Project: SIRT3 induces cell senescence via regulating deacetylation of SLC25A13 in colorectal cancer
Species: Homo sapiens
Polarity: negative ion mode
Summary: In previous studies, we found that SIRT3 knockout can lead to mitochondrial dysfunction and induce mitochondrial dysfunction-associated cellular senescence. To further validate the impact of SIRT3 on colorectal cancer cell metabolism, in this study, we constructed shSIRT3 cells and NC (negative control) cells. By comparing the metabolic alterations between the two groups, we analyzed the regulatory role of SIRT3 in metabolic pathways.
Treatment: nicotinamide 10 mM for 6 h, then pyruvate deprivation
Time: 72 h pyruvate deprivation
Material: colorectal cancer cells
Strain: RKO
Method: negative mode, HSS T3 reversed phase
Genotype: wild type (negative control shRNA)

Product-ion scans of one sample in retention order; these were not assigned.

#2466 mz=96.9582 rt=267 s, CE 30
78.957  100
79.955  1
96.958  48

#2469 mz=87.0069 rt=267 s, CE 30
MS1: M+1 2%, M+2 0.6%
59.012  3
67.420  2
69.618  9
74.114  2
87.007  100

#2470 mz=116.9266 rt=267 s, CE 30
59.012  1
71.048  1
72.007  1
73.028  28
74.023  2
74.031  1
99.007  3
99.924  12
100.924  2
116.927  100

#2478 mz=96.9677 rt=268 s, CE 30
78.957  100
79.955  2
96.968  18

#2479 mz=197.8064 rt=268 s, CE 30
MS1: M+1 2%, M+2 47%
61.987  6
103.918  18
122.892  5
123.900  4
141.911  13
153.898  7
154.903  2
160.840  33
162.837  88
169.906  4
197.806  100

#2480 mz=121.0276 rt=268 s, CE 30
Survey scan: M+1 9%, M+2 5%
66.033  1
94.028  18
108.020  1
121.028  100

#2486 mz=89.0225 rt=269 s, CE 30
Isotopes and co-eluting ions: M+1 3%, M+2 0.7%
59.012  1
60.991  36
71.012  1
80.028  1
87.007  2
89.023  100

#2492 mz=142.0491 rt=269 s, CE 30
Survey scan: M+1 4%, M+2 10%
62.057  5
69.000  21
69.003  11
75.007  6
99.043  21
125.058  9
138.077  5
142.049  100

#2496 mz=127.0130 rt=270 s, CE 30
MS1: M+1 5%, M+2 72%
69.934  11
82.028  31
83.097  5
84.043  8
127.013  100

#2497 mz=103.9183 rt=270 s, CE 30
59.012  4
72.991  9
74.023  1
75.007  9
87.923  1
103.918  100

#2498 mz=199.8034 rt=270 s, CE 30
59.012  1
61.986  5
88.986  5
103.918  11
110.023  1
110.968  10
124.889  1
125.897  3
139.111  3
143.908  9
155.895  5
156.101  1
162.817  1
162.837  63
164.834  55
171.903  2
183.100  1
199.803  100

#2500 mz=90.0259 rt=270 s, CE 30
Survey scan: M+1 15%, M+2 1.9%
60.991  12
61.995  10
62.996  7
90.026  100
